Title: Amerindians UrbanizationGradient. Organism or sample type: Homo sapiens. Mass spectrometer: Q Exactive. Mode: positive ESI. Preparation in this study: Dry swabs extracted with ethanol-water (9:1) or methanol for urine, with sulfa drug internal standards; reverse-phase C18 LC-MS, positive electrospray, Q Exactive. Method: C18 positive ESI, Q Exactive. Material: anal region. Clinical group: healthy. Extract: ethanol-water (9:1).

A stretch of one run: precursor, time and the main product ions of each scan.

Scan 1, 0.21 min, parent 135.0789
93.0448 100.0%
94.0526 79.0%
135.0791 63.4%
84.0319 11.0%
95.0604 3.0%
83.0242 3.0%
56.0374 2.3%
107.0855 2.2%
95.0556 1.3%
68.0372 1.3%
109.0398 1.3%
81.0448 1.2%
79.0544 1.0%

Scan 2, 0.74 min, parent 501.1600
501.1556 100.0%
140.0681 13.0%
206.0548 9.4%
110.9156 8.3%
100.1180 8.2%
90.1089 8.0%
159.8977 7.9%
224.2476 7.4%
111.9243 7.1%
51.9058 6.8%

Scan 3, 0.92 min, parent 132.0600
118.0462 100.0%
109.0410 41.4%
72.9374 38.6%
113.9637 25.7%
122.0192 19.9%
56.9653 19.3%
90.9477 17.2%
127.0516 12.4%
99.0032 9.8%
120.0427 8.1%
86.0965 6.9%
88.0232 6.1%
100.0354 6.0%
108.9581 5.0%

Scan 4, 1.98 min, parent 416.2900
89.0598 100.0%
133.0859 77.5%
371.2285 41.1%
177.1119 19.4%
140.0677 8.9%
285.0201 8.2%
288.0529 8.1%
416.2885 5.5%
93.9745 4.2%
108.0443 3.9%
119.0855 3.9%
211.1445 3.9%
224.0924 3.8%
375.0617 3.7%

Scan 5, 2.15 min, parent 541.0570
156.0114 100.0%
271.0314 60.3%
108.0444 17.1%
92.0494 6.9%
116.0276 3.2%
271.1119 1.9%
272.0341 1.8%
110.0601 1.7%
157.0154 1.7%
68.0499 1.4%
177.9737 1.0%

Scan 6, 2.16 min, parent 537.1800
267.1562 100.0%
267.1209 14.4%
293.0137 13.4%
268.1600 3.5%
265.1418 3.3%
249.1459 3.2%
87.0442 1.7%
265.1042 1.6%
266.1432 1.4%
127.0389 1.4%
181.0504 1.1%
103.0389 1.1%

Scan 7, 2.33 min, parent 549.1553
549.1575 100.0%
231.0540 30.4%
206.0552 19.0%
207.0631 14.7%
373.1532 13.5%
365.0849 12.3%
249.0648 8.0%
388.1374 5.2%
232.0575 2.1%
213.0432 1.9%
89.0597 1.6%
289.0600 1.6%
217.0745 1.5%
267.1562 1.5%

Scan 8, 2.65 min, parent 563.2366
301.0953 100.0%
319.1062 52.4%
245.0695 41.4%
263.0802 22.1%
227.0575 8.4%
563.2370 7.5%
302.0977 6.0%
342.1236 2.4%
205.0470 2.1%
283.0860 2.0%
320.1092 1.5%
326.1144 1.4%
453.7027 1.4%
183.7861 1.1%

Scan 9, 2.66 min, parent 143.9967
79.0181 100.0%
88.0232 58.5%
84.9598 52.0%
122.0192 23.9%
121.9661 17.3%
70.0129 13.9%
102.9702 13.5%
56.9653 11.7%
120.9808 7.3%
120.0237 4.9%
97.0284 3.2%
97.0076 3.0%
71.0494 2.6%
62.9295 2.5%

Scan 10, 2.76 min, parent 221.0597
175.0278 100.0%
193.0383 43.1%
157.0172 13.9%
56.9653 12.5%
198.0437 6.3%
185.1533 1.8%
167.1431 1.8%
176.0318 1.7%
107.0854 1.5%
99.0806 1.4%
216.0541 1.4%
109.1013 1.3%
139.0063 1.2%
161.0957 1.2%

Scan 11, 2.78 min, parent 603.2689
415.1638 100.0%
245.0694 99.8%
263.0798 54.5%
227.0587 16.9%
416.1671 6.0%
246.0728 3.2%
264.0837 1.9%
268.0855 1.7%
397.1544 1.2%

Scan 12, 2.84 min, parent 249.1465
249.1452 100.0%
189.1272 26.6%
163.1120 26.6%
231.1381 20.8%
131.0854 20.5%
107.0856 19.8%
189.0906 19.5%
171.1171 17.7%
191.1065 17.7%
203.0594 16.1%
121.0648 15.0%
145.1011 14.9%
95.0855 14.3%
161.0968 14.2%

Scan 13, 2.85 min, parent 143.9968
79.0181 100.0%
88.0232 57.6%
84.9598 34.5%
122.0192 15.6%
70.0128 13.4%
121.9661 13.2%
56.9653 10.7%
102.9702 8.3%
120.9808 3.6%
120.0236 3.0%
97.0285 2.3%
97.0078 1.6%
62.9295 1.6%
81.0144 1.6%

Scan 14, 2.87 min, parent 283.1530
283.1515 100.0%
95.0857 17.7%
81.0701 16.0%
135.1169 14.2%
107.0856 13.7%
69.0703 12.7%
121.1011 12.6%
265.1418 12.5%
93.0697 12.4%
95.0492 11.9%
181.1222 11.6%
99.0440 11.1%
163.1119 10.8%
97.0648 10.6%

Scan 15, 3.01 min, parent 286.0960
217.0749 100.0%
84.9598 71.3%
199.0642 63.3%
235.0853 47.0%
263.0798 42.7%
245.0696 39.5%
56.9653 25.8%
175.0641 23.7%
102.9702 20.8%
120.9808 12.8%
193.0745 10.8%
81.0699 6.2%
227.0593 5.9%
156.0113 4.6%

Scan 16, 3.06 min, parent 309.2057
309.2034 100.0%
81.0701 37.7%
291.1953 35.2%
99.0440 34.0%
99.0805 28.2%
273.1825 28.0%
109.0648 27.2%
123.0805 27.1%
127.0753 26.8%
59.0496 26.6%
121.1014 26.6%
107.0855 24.1%
95.0855 23.7%
93.0700 22.8%

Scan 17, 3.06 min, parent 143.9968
79.0181 100.0%
88.0232 59.4%
84.9598 29.7%
122.0192 14.8%
121.9662 13.8%
70.0129 13.2%
56.9653 11.5%
102.9702 7.5%
120.9808 3.5%
55.0547 3.2%
120.0236 2.7%
97.0284 2.6%
97.1012 2.6%
83.0857 2.4%

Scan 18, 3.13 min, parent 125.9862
84.9598 100.0%
83.0493 34.7%
102.9703 23.9%
120.9808 11.1%
56.9653 8.3%
55.0547 5.5%
81.0700 4.9%
83.0129 3.5%
69.0702 2.4%
92.0182 2.0%
109.0649 1.8%
107.0858 1.7%
79.0544 1.7%
83.0857 1.4%

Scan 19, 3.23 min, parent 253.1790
107.0857 100.0%
95.0855 97.1%
133.1011 79.0%
109.1012 75.4%
81.0701 74.2%
125.0961 69.1%
93.0699 67.3%
85.0650 47.4%
119.0857 44.9%
235.1680 44.8%
121.1014 41.6%
109.0648 38.2%
235.1330 36.6%
105.0698 35.6%

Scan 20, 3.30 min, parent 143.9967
79.0181 100.0%
88.0232 58.2%
84.9598 21.3%
70.0129 13.0%
122.0192 12.0%
121.9661 11.8%
56.9653 9.6%
102.9702 5.9%
120.9808 2.1%
97.0284 2.0%
120.0237 2.0%
62.9294 1.5%
81.0143 1.4%
91.0279 1.4%

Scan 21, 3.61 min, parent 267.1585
267.1558 100.0%
127.1118 30.0%
249.1475 29.1%
139.1118 29.0%
209.1177 27.0%
163.1120 26.8%
155.1066 25.7%
95.0856 23.5%
121.1011 23.2%
81.0702 22.0%
71.0495 18.4%
123.0806 18.4%
111.0804 18.3%
99.0441 17.7%

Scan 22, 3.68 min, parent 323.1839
323.1825 100.0%
89.0598 54.9%
81.0701 50.7%
259.1695 42.1%
137.1324 40.9%
95.0856 40.6%
305.1738 37.5%
151.0965 34.6%
83.0857 26.9%
155.1425 25.9%
109.0648 21.8%
287.1638 20.9%
133.0861 20.6%
99.0440 19.9%

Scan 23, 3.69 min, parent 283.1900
283.1879 100.0%
85.0650 35.6%
121.1010 32.0%
57.0704 30.7%
95.0855 28.2%
81.0701 25.8%
83.0856 23.9%
107.0855 22.5%
109.1014 22.3%
71.0858 22.1%
93.0700 21.9%
135.1166 20.5%
97.0648 20.2%
89.0598 19.7%

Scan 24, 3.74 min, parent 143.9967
79.0180 100.0%
88.0232 56.2%
70.0128 14.5%
84.9598 11.3%
56.9653 10.6%
121.9661 9.3%
122.0191 8.2%
102.9702 2.8%
97.0284 2.2%
120.9806 1.6%
80.0160 1.4%
62.9294 1.3%
91.0278 1.3%
120.0234 1.1%

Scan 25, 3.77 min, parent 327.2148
327.2136 100.0%
291.1946 57.4%
93.0700 45.4%
153.0912 42.2%
151.1120 42.0%
107.0855 38.5%
125.0961 37.2%
81.0701 35.8%
95.0856 35.1%
71.0859 33.4%
135.0803 31.3%
123.0804 29.8%
157.1227 26.6%
99.0805 25.7%

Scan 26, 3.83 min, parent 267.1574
267.1561 100.0%
209.1173 14.5%
249.1482 10.5%
95.0855 10.3%
81.0700 9.2%
107.0855 9.0%
133.1010 8.5%
249.1842 7.8%
99.0440 7.2%
231.1379 6.8%
147.1169 6.4%
93.0700 6.1%
121.1010 6.0%
85.0647 5.8%

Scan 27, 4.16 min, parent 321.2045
321.2028 100.0%
257.1902 51.8%
189.1276 19.6%
135.0804 18.8%
155.1432 18.4%
83.0857 17.9%
303.1943 13.6%
239.1800 9.6%
281.1734 9.5%
81.0699 8.9%
95.0853 8.0%
107.0854 7.9%
197.1323 6.9%
55.0546 6.6%

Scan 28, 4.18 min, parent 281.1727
281.1725 100.0%
91.0543 65.2%
95.0857 39.5%
81.0700 33.9%
131.0853 33.1%
107.0858 30.7%
263.2003 27.9%
133.0651 27.1%
93.0702 27.0%
147.1170 24.8%
263.1644 24.6%
123.0808 23.5%
121.1015 23.0%
99.0440 22.7%

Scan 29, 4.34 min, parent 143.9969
79.0181 100.0%
88.0232 52.8%
70.0129 14.2%
56.9653 10.5%
121.9662 9.4%
84.9598 6.7%
122.0192 5.7%
97.0285 2.2%
102.9703 1.6%
81.0144 1.5%
62.9295 1.3%
80.0160 1.2%
91.0281 1.2%

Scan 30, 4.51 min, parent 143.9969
79.0180 100.0%
88.0232 53.1%
70.0129 15.4%
56.9653 10.8%
121.9661 8.4%
84.9598 5.6%
122.0192 4.6%
97.0285 1.8%
91.0278 1.5%
80.0161 1.4%
81.0144 1.4%
102.9702 1.2%
62.9294 1.1%
